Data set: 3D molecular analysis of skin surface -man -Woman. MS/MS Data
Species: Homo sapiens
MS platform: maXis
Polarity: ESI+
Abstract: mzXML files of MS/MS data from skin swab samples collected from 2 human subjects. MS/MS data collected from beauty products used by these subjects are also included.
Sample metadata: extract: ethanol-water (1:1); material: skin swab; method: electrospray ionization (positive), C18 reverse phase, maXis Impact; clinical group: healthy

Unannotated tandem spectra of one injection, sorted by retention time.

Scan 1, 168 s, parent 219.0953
217.105 (100), 205.085 (29), 199.103 (25), 198.128 (24), 191.079 (25), 189.094 (29), 177.994 (25), 158.075 (24), 156.072 (26), 155.030 (27), 149.049 (25), 131.010 (25), 109.036 (23), 82.989 (28)

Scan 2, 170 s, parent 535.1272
533.125 (100), 492.149 (76), 474.150 (71), 461.280 (75), 407.769 (73), 378.019 (84), 364.188 (87), 291.143 (83), 268.164 (68), 265.146 (76), 251.111 (84), 235.113 (71), 219.107 (68), 171.079 (79)

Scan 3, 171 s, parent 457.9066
455.182 (66), 452.258 (78), 444.011 (73), 438.949 (64), 400.099 (100), 381.047 (76), 377.173 (72), 289.099 (72), 253.932 (62), 239.089 (76), 227.101 (65), 201.124 (81), 175.116 (62), 158.971 (77)

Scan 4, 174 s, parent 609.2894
607.222 (82), 586.206 (74), 582.498 (100), 575.098 (88), 560.534 (65), 556.336 (65), 524.637 (74), 512.054 (87), 473.652 (74), 424.961 (72), 337.985 (64), 308.092 (65), 283.106 (72), 210.904 (66)

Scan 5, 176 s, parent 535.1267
533.165 (100), 513.798 (57), 461.195 (37), 445.119 (36), 374.223 (37), 356.702 (50), 268.086 (33), 251.067 (38), 248.913 (45), 239.006 (32), 211.168 (71), 201.127 (42), 135.116 (37), 120.081 (43)

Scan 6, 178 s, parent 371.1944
369.225 (100), 369.145 (27), 349.115 (26), 326.145 (26), 291.008 (32), 279.972 (33), 269.986 (27), 247.002 (30), 235.031 (32), 210.154 (24), 205.990 (27), 179.074 (29), 140.130 (30), 129.071 (37)

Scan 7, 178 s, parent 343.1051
343.105 (82), 341.273 (76), 341.190 (75), 323.088 (46), 304.089 (52), 283.267 (51), 262.100 (49), 253.064 (59), 206.061 (45), 182.049 (46), 181.047 (100), 160.995 (45), 155.125 (46), 120.079 (45)

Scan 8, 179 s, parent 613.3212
601.958 (90), 599.300 (81), 518.948 (71), 495.785 (100), 436.174 (84), 410.164 (79), 371.082 (70), 285.169 (70), 285.132 (89), 267.120 (71), 262.113 (87), 252.135 (78), 177.109 (76), 120.086 (92)

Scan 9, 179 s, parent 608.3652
592.369 (44), 591.360 (100), 558.677 (29), 553.970 (27), 503.309 (22), 481.095 (23), 447.377 (23), 397.250 (31), 364.189 (25), 265.169 (27), 139.053 (25), 133.087 (49), 132.990 (30), 131.070 (25)

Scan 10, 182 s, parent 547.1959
545.278 (69), 545.197 (65), 539.098 (100), 528.050 (58), 526.994 (68), 515.674 (72), 511.418 (55), 489.059 (57), 461.976 (60), 449.742 (48), 429.009 (46), 265.141 (87), 236.036 (52), 184.096 (52)

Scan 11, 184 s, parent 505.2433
503.149 (56), 499.801 (39), 401.114 (34), 349.024 (34), 307.829 (37), 212.170 (43), 211.168 (100), 194.212 (39), 175.159 (46), 135.116 (44), 133.104 (40), 109.104 (66), 107.087 (48), 93.073 (33)

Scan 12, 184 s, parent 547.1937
544.298 (32), 543.566 (31), 527.002 (35), 526.516 (49), 510.083 (27), 364.214 (30), 354.188 (28), 307.082 (28), 285.129 (100), 267.157 (46), 217.111 (27), 199.799 (28), 177.065 (28), 140.027 (27)

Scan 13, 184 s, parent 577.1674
575.174 (60), 511.261 (81), 426.081 (59), 391.695 (63), 330.173 (76), 326.108 (100), 315.108 (60), 270.112 (81), 264.142 (70), 249.109 (62), 236.095 (73), 215.858 (59), 212.171 (73), 122.986 (59)

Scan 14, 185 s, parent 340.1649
329.690 (79), 329.182 (100), 329.098 (35), 306.108 (34), 287.056 (32), 283.260 (30), 254.137 (37), 232.135 (35), 211.253 (33), 210.121 (37), 207.012 (31), 189.048 (35), 188.106 (40), 166.093 (79)

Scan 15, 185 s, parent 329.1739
326.691 (69), 289.194 (100), 286.289 (70), 285.272 (76), 276.060 (69), 272.084 (69), 244.002 (100), 233.152 (92), 232.126 (82), 221.132 (89), 217.109 (82), 191.138 (69), 166.087 (77), 147.080 (73)

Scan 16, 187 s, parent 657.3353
655.587 (69), 603.204 (87), 601.690 (67), 541.080 (73), 524.174 (78), 522.335 (70), 516.160 (94), 467.740 (82), 427.730 (100), 368.992 (72), 316.091 (69), 269.116 (69), 190.056 (67), 167.069 (72)

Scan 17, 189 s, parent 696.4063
680.529 (28), 679.409 (100), 652.597 (27), 627.861 (24), 623.183 (31), 572.057 (27), 521.391 (25), 435.220 (29), 414.111 (29), 405.268 (34), 352.145 (27), 219.146 (26), 211.087 (25), 143.820 (26)

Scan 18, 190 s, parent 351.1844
351.187 (60), 349.160 (36), 343.156 (23), 310.086 (100), 291.025 (22), 287.182 (26), 274.170 (38), 270.035 (22), 254.147 (40), 234.087 (25), 197.057 (33), 195.143 (25), 166.086 (29), 155.099 (23)

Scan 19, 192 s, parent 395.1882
393.301 (100), 393.211 (73), 393.186 (85), 379.193 (70), 331.058 (83), 305.152 (83), 281.071 (87), 278.257 (68), 253.137 (90), 212.131 (78), 209.949 (80), 167.069 (85), 109.098 (85), 98.981 (83)

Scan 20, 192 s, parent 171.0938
169.132 (81), 155.102 (78), 155.069 (53), 139.050 (100), 137.096 (66), 132.016 (98), 129.027 (81), 128.143 (93), 126.977 (27), 124.971 (59), 113.958 (78), 112.964 (53), 101.890 (63), 95.087 (75)

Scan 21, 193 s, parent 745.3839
743.503 (41), 743.240 (47), 743.101 (43), 742.490 (100), 741.473 (58), 570.330 (37), 517.106 (43), 429.119 (42), 367.205 (37), 224.169 (42), 208.074 (39), 196.811 (41), 167.077 (38), 133.045 (36)

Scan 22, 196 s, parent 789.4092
787.318 (81), 765.642 (98), 746.756 (76), 649.165 (100), 554.932 (73), 499.181 (66), 377.000 (73), 355.107 (70), 344.783 (67), 267.178 (79), 205.051 (69), 189.057 (66), 181.971 (85), 156.077 (79)

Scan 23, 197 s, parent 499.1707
497.255 (78), 497.177 (86), 481.790 (73), 471.750 (86), 464.969 (85), 459.771 (78), 451.236 (100), 373.262 (78), 364.064 (88), 338.257 (85), 338.173 (100), 271.085 (90), 207.150 (76), 99.044 (81)

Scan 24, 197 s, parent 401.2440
395.223 (71), 393.313 (44), 392.742 (44), 384.723 (41), 367.176 (100), 344.964 (47), 339.711 (40), 331.203 (43), 323.074 (45), 304.169 (51), 283.130 (44), 258.083 (58), 232.133 (47), 210.125 (50)

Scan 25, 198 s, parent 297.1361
272.111 (41), 268.073 (41), 258.255 (100), 257.245 (69), 250.173 (36), 243.776 (34), 239.083 (37), 226.112 (43), 219.190 (39), 172.048 (37), 165.880 (39), 133.064 (66), 123.123 (34), 115.060 (41)

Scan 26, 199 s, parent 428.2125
426.246 (22), 425.783 (15), 425.748 (29), 425.235 (16), 418.242 (21), 417.794 (11), 417.738 (100), 417.240 (66), 380.950 (11), 366.059 (11), 210.116 (11), 189.133 (12), 188.101 (10), 89.062 (11)

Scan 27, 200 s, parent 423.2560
417.234 (100), 415.267 (37), 414.759 (71), 412.213 (35), 406.249 (43), 396.317 (37), 395.659 (43), 368.171 (40), 361.918 (32), 217.103 (37), 210.001 (35), 206.089 (33), 171.141 (32), 127.100 (32)

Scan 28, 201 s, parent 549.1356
527.016 (78), 526.507 (75), 518.971 (67), 489.092 (59), 462.197 (100), 401.128 (57), 365.230 (68), 342.161 (81), 307.084 (57), 247.931 (59), 202.087 (65), 189.130 (61), 114.104 (75), 113.949 (57)

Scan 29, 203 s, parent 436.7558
435.248 (75), 429.273 (66), 428.753 (56), 428.261 (100), 396.230 (53), 342.695 (52), 295.686 (60), 254.139 (58), 243.155 (56), 239.237 (51), 207.053 (49), 177.106 (63), 131.072 (55), 94.924 (59)

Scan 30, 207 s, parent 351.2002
349.097 (76), 347.919 (81), 315.180 (69), 307.289 (76), 292.122 (76), 284.068 (83), 279.067 (79), 261.057 (69), 260.248 (88), 236.099 (100), 216.169 (64), 210.113 (79), 203.039 (79), 177.116 (72)

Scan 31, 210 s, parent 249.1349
247.157 (100), 247.130 (90), 230.055 (88), 210.030 (83), 208.237 (88), 190.015 (79), 170.935 (62), 165.164 (69), 160.059 (85), 133.019 (65), 130.999 (38), 107.964 (88), 97.986 (25)

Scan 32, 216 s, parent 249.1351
239.238 (24), 233.986 (62), 229.058 (35), 229.015 (78), 216.138 (91), 210.867 (71), 207.994 (85), 193.034 (87), 192.109 (67), 191.106 (67), 187.144 (65), 186.932 (69), 117.069 (71), 107.088 (100)

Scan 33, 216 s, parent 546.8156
540.295 (63), 538.498 (76), 526.994 (77), 526.506 (100), 519.118 (71), 505.317 (69), 378.199 (73), 358.988 (76), 265.144 (63), 232.121 (83), 203.116 (93), 177.115 (67), 167.069 (83), 102.071 (79)

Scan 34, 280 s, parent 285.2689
283.107 (28), 282.722 (35), 262.126 (34), 254.297 (30), 241.232 (26), 240.235 (100), 232.027 (33), 212.014 (31), 201.181 (26), 200.107 (32), 193.124 (28), 187.185 (26), 109.060 (29), 105.939 (31)

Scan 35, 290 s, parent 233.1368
231.188 (48), 231.112 (79), 231.087 (81), 230.109 (83), 217.949 (69), 194.995 (90), 194.002 (71), 193.119 (100), 155.104 (69), 154.097 (92), 145.029 (98), 143.948 (56), 101.945 (75)

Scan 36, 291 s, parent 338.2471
336.229 (78), 319.184 (79), 317.151 (68), 306.137 (83), 304.017 (65), 301.190 (84), 278.108 (100), 263.010 (94), 245.058 (62), 244.047 (68), 201.127 (76), 180.805 (65), 132.964 (95), 131.005 (73)

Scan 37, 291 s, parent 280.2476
278.168 (34), 265.143 (59), 262.245 (66), 261.186 (79), 251.260 (57), 250.255 (75), 236.124 (82), 216.969 (52), 193.039 (91), 177.068 (57), 170.000 (68), 151.150 (100), 107.075 (95), 93.058 (84)

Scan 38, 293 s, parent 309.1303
277.127 (87), 267.104 (77), 262.146 (98), 218.863 (82), 192.884 (88), 185.130 (80), 185.103 (77), 174.068 (80), 170.990 (100), 162.076 (88), 157.062 (77), 155.084 (78), 154.070 (75), 130.037 (78)

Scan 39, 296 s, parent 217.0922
215.088 (100), 215.053 (60), 186.209 (88), 129.978 (66), 113.953 (78)

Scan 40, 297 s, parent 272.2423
255.251 (63), 255.205 (32), 254.245 (100), 253.185 (32), 236.238 (34), 227.116 (35), 224.237 (56), 214.762 (28), 189.081 (34), 177.031 (27), 160.142 (32), 154.065 (30), 140.103 (29), 128.948 (34)

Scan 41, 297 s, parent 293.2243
290.306 (11), 276.094 (11), 275.199 (12), 237.109 (14), 235.125 (13), 217.065 (11), 209.117 (14), 204.963 (14), 175.998 (13), 161.135 (31), 160.135 (100), 158.118 (14), 102.094 (20), 97.995 (18)

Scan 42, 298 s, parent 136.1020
134.118 (40), 134.080 (100), 121.091 (83), 119.062 (35), 93.054 (28)

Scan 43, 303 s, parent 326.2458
286.279 (30), 285.278 (100), 269.055 (27), 268.276 (28), 267.309 (27), 267.266 (48), 243.124 (35), 189.971 (30), 184.946 (26), 179.177 (36), 154.925 (32), 148.117 (30), 109.103 (46), 95.901 (35)

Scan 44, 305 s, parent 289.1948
287.270 (50), 287.127 (50), 274.223 (73), 273.222 (55), 272.020 (64), 270.283 (91), 247.133 (70), 227.011 (83), 176.970 (56), 158.121 (100), 144.116 (70), 140.105 (75), 113.058 (80), 110.093 (72)

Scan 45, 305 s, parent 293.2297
275.199 (7), 273.218 (18), 272.062 (8), 217.077 (6), 201.076 (6), 181.097 (6), 163.147 (6), 161.135 (7), 160.169 (6), 160.133 (100), 142.124 (6), 115.058 (7), 102.024 (7), 90.921 (6)

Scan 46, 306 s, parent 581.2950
579.350 (100), 525.371 (62), 524.965 (52), 524.036 (58), 507.046 (76), 505.122 (55), 433.107 (65), 395.210 (49), 371.252 (51), 351.678 (64), 311.149 (58), 279.157 (75), 194.124 (52), 177.114 (78)

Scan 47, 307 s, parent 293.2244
291.246 (18), 273.215 (28), 257.936 (16), 223.009 (16), 219.043 (23), 179.102 (17), 162.147 (19), 161.131 (20), 160.134 (100), 158.119 (23), 137.956 (15), 130.089 (21), 125.095 (17), 107.085 (16)

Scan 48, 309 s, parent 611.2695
608.310 (75), 591.342 (90), 522.070 (100), 472.284 (84), 468.943 (92), 441.218 (87), 406.394 (97), 360.909 (83), 279.170 (79), 263.158 (83), 255.167 (79), 210.127 (98), 175.096 (97), 174.071 (97)

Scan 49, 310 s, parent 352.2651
350.198 (66), 324.276 (78), 306.784 (66), 306.199 (100), 293.174 (91), 275.813 (81), 263.132 (76), 253.076 (64), 231.057 (86), 219.178 (71), 185.043 (90), 171.016 (90), 143.970 (57), 122.065 (62)

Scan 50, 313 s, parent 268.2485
250.251 (39), 238.253 (100), 233.146 (34), 229.216 (28), 193.011 (31), 187.999 (26), 180.038 (32), 173.992 (30), 159.006 (26), 156.813 (24), 140.909 (29), 128.120 (42), 111.122 (40), 109.108 (35)

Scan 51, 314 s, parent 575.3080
541.170 (37), 526.525 (66), 482.982 (40), 416.237 (36), 415.306 (57), 415.242 (100), 397.237 (43), 386.806 (37), 369.226 (59), 361.192 (36), 257.977 (39), 151.013 (36), 135.006 (40), 131.002 (37)

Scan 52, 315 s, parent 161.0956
146.090 (77), 144.996 (60), 143.996 (63), 142.118 (71), 139.049 (94), 131.085 (92), 122.028 (10), 121.971 (66), 116.108 (73), 111.112 (100), 85.017 (21)

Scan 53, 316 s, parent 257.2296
255.233 (48), 252.036 (45), 237.220 (53), 236.176 (100), 221.032 (53), 219.190 (48), 218.001 (76), 217.092 (71), 216.014 (55), 195.103 (60), 181.166 (60), 166.978 (73), 131.006 (79), 97.101 (69)

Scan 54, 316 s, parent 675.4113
661.330 (51), 600.036 (47), 593.252 (47), 577.951 (45), 461.737 (47), 459.073 (46), 393.308 (100), 383.192 (54), 345.856 (53), 331.201 (55), 259.152 (46), 202.169 (55), 191.144 (45), 161.138 (46)

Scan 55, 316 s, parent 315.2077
313.272 (65), 298.159 (68), 295.215 (70), 291.110 (73), 282.277 (78), 281.252 (67), 266.161 (100), 261.125 (75), 257.253 (63), 242.015 (58), 219.010 (60), 193.063 (92), 167.104 (62), 149.061 (77)

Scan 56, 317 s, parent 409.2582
407.289 (57), 385.927 (91), 356.703 (83), 351.179 (53), 349.202 (53), 322.209 (65), 309.148 (68), 308.288 (60), 267.087 (53), 250.280 (60), 241.059 (72), 211.228 (100), 165.069 (72), 113.060 (85)

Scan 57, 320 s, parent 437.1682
435.271 (100), 426.737 (55), 360.282 (56), 349.038 (38), 306.802 (40), 291.144 (44), 281.115 (47), 217.077 (38), 207.096 (40), 195.131 (51), 179.155 (39), 160.969 (53), 155.111 (40), 109.104 (41)

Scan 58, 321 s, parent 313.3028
280.265 (18), 277.183 (18), 272.171 (19), 269.310 (19), 268.261 (100), 243.959 (18), 231.052 (20), 223.057 (18), 214.205 (17), 186.991 (21), 155.104 (20), 131.005 (24), 106.916 (18), 90.127 (18)

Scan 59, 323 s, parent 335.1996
333.332 (66), 333.230 (51), 333.198 (100), 314.764 (57), 302.247 (51), 293.177 (66), 286.945 (60), 281.189 (67), 273.215 (64), 267.162 (57), 245.996 (51), 241.004 (47), 213.963 (49), 165.056 (51)

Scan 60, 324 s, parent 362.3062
360.225 (54), 360.169 (65), 360.120 (58), 344.317 (100), 344.311 (58), 341.798 (70), 331.109 (68), 326.303 (59), 308.319 (57), 251.096 (66), 247.002 (61), 217.194 (57), 151.101 (62), 131.087 (73)

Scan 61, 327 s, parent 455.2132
423.318 (80), 413.267 (100), 400.453 (65), 393.062 (62), 388.213 (68), 363.170 (66), 359.188 (62), 356.208 (83), 354.415 (83), 331.182 (62), 283.134 (68), 213.155 (59), 213.045 (66), 144.061 (61)

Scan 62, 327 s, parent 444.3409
425.383 (75), 386.944 (76), 341.232 (87), 339.929 (69), 338.957 (100), 326.273 (76), 325.278 (71), 324.120 (73), 289.185 (80), 288.030 (85), 268.028 (87), 244.936 (89), 211.063 (69), 108.086 (80)

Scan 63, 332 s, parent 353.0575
351.215 (77), 351.127 (100), 313.289 (92), 295.192 (77), 294.065 (81), 281.003 (94), 260.095 (92), 231.882 (89), 195.078 (75), 168.920 (92), 147.129 (85), 145.047 (83), 131.003 (91), 105.032 (92)

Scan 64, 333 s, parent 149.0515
147.094 (45), 146.980 (23), 133.093 (36), 132.069 (23), 131.062 (24), 129.111 (39), 123.963 (10), 121.083 (29), 115.097 (27), 109.102 (31), 105.957 (23), 105.063 (23), 105.033 (100)

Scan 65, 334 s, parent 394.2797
383.190 (70), 367.255 (79), 337.104 (70), 280.167 (82), 280.080 (86), 279.159 (74), 270.763 (100), 206.925 (93), 172.103 (84), 167.033 (86), 163.076 (74), 156.079 (82), 154.063 (68), 110.073 (77)

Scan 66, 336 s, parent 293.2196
283.222 (6), 279.112 (18), 277.227 (16), 273.215 (15), 182.192 (20), 179.111 (17), 167.177 (14), 160.180 (18), 160.135 (100), 143.127 (6), 142.117 (17), 135.012 (26), 121.033 (5), 120.974 (15)

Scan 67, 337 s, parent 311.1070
309.219 (25), 309.172 (16), 309.134 (18), 251.237 (18), 249.229 (19), 238.151 (15), 226.153 (18), 191.019 (18), 165.095 (15), 144.939 (16), 142.940 (100), 140.089 (15), 135.049 (17), 115.054 (17)

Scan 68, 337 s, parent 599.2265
596.350 (55), 571.820 (56), 566.286 (55), 557.636 (85), 544.540 (68), 503.280 (56), 338.011 (57), 331.220 (52), 311.128 (100), 263.121 (52), 245.810 (53), 188.104 (87), 177.107 (72), 142.944 (79)

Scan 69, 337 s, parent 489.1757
487.308 (44), 486.313 (39), 468.163 (45), 451.216 (47), 433.184 (41), 415.225 (45), 403.091 (40), 402.301 (38), 397.155 (100), 387.240 (46), 371.105 (60), 369.053 (35), 274.291 (45), 159.112 (35)

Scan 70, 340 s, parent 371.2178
369.341 (44), 369.213 (53), 369.184 (45), 357.774 (45), 354.298 (46), 336.189 (47), 312.125 (37), 311.131 (43), 278.021 (37), 255.233 (100), 237.182 (38), 234.231 (41), 223.201 (39), 147.075 (53)

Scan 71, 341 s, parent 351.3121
349.185 (80), 349.177 (73), 348.904 (62), 341.768 (55), 337.182 (51), 335.952 (96), 331.304 (60), 331.138 (85), 319.963 (53), 313.293 (67), 311.119 (91), 257.948 (100), 253.310 (73), 225.114 (65)

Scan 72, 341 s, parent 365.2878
363.260 (46), 363.174 (100), 359.734 (54), 326.340 (57), 321.948 (56), 309.179 (46), 307.063 (48), 291.028 (72), 272.929 (70), 267.269 (61), 263.122 (55), 165.154 (50), 131.086 (57), 127.112 (57)

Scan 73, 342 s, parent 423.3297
404.252 (20), 388.291 (16), 378.223 (16), 363.029 (15), 328.136 (16), 327.960 (15), 321.298 (17), 320.341 (18), 320.295 (100), 305.239 (16), 297.935 (19), 206.111 (16), 123.056 (15), 118.034 (19)

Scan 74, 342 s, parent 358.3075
339.250 (92), 322.306 (87), 321.734 (100), 315.163 (77), 313.149 (83), 274.249 (83), 270.915 (87), 256.000 (94), 218.977 (89), 211.198 (83), 173.205 (83), 166.169 (75), 96.976 (89), 78.114 (96)

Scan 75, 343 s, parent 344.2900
321.671 (23), 311.701 (22), 299.159 (18), 294.713 (29), 283.278 (32), 282.281 (53), 256.229 (29), 255.231 (100), 204.877 (23), 195.108 (23), 175.130 (19), 172.133 (23), 121.961 (18), 105.098 (18)

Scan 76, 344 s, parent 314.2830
302.676 (53), 296.297 (100), 295.201 (48), 292.953 (64), 289.033 (49), 253.184 (63), 247.014 (60), 246.145 (77), 239.816 (58), 213.253 (59), 195.120 (48), 192.916 (48), 181.123 (52), 158.852 (49)

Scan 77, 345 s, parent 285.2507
263.013 (63), 260.085 (64), 246.143 (77), 243.239 (63), 226.969 (50), 203.126 (83), 200.216 (100), 189.089 (66), 187.168 (56), 175.040 (58), 157.037 (48), 149.009 (70), 139.033 (64), 95.085 (55)

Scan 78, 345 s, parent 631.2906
629.442 (100), 628.609 (70), 627.915 (95), 583.371 (71), 572.918 (82), 557.142 (68), 551.291 (89), 465.178 (67), 413.214 (76), 404.817 (82), 359.249 (67), 247.167 (68), 215.100 (68), 137.164 (68)

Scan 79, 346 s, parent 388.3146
386.061 (13), 371.222 (10), 370.330 (9), 368.360 (10), 360.060 (9), 359.853 (12), 270.246 (9), 269.247 (100), 254.243 (9), 207.039 (11), 181.155 (9), 175.133 (11), 128.092 (9), 120.105 (9)

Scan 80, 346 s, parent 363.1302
361.240 (69), 361.167 (49), 344.944 (100), 343.224 (55), 322.164 (44), 317.145 (52), 286.307 (46), 284.049 (52), 267.153 (54), 204.080 (45), 149.021 (45), 139.963 (66), 135.004 (77), 112.988 (65)

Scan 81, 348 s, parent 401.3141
382.220 (25), 358.168 (24), 344.733 (24), 330.010 (23), 297.981 (20), 296.191 (22), 292.150 (24), 285.180 (22), 282.255 (40), 281.247 (100), 217.010 (30), 171.954 (30), 150.068 (21), 95.085 (24)

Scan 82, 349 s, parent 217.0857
215.094 (63), 213.798 (100), 174.998 (90), 140.883 (46), 130.982 (78)

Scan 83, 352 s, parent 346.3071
328.315 (62), 325.203 (78), 310.354 (64), 310.312 (71), 301.777 (57), 295.089 (72), 289.174 (68), 266.142 (61), 255.224 (80), 239.240 (59), 169.831 (59), 154.960 (64), 115.034 (70), 114.916 (100)

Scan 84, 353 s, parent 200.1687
198.130 (89), 198.043 (76), 186.178 (73), 184.970 (64), 184.099 (49), 158.958 (56), 158.053 (100), 154.173 (33), 125.957 (53), 113.967 (75), 105.969 (75)

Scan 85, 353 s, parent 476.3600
415.256 (58), 386.249 (66), 380.677 (70), 367.090 (65), 356.160 (68), 340.656 (58), 331.052 (82), 283.266 (100), 232.160 (76), 223.970 (64), 166.842 (69), 135.004 (66), 130.041 (58), 123.043 (64)

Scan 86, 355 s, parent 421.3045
419.312 (34), 419.181 (30), 404.953 (30), 363.335 (60), 350.751 (35), 350.107 (31), 325.027 (32), 323.229 (46), 313.192 (33), 296.293 (100), 262.213 (30), 199.154 (37), 178.123 (31), 126.049 (36)

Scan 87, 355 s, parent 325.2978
296.286 (56), 286.282 (81), 277.008 (60), 268.269 (56), 267.273 (100), 266.152 (62), 265.182 (60), 248.254 (80), 231.857 (58), 210.099 (54), 189.130 (52), 187.056 (57), 141.173 (60), 131.000 (52)

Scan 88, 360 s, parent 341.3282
339.302 (46), 339.236 (34), 339.181 (39), 327.212 (40), 301.225 (54), 300.207 (48), 298.280 (52), 296.295 (100), 288.310 (39), 283.235 (34), 281.082 (34), 257.243 (41), 232.910 (43), 192.889 (33)

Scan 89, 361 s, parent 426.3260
408.131 (80), 405.162 (69), 404.685 (100), 381.311 (82), 363.224 (65), 358.153 (80), 351.128 (89), 349.140 (65), 343.187 (71), 322.315 (75), 308.267 (82), 307.261 (69), 160.913 (73), 95.052 (87)

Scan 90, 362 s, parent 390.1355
388.343 (100), 388.248 (21), 372.335 (11), 367.186 (12), 349.127 (11), 341.880 (11), 314.804 (11), 283.267 (19), 267.283 (13), 255.234 (17), 253.210 (12), 149.027 (11), 132.100 (11), 114.093 (11)

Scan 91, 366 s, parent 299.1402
297.249 (39), 297.071 (42), 283.255 (33), 282.281 (40), 282.050 (35), 275.255 (43), 259.937 (32), 257.243 (100), 253.140 (48), 221.233 (54), 187.171 (44), 182.018 (65), 154.168 (38)
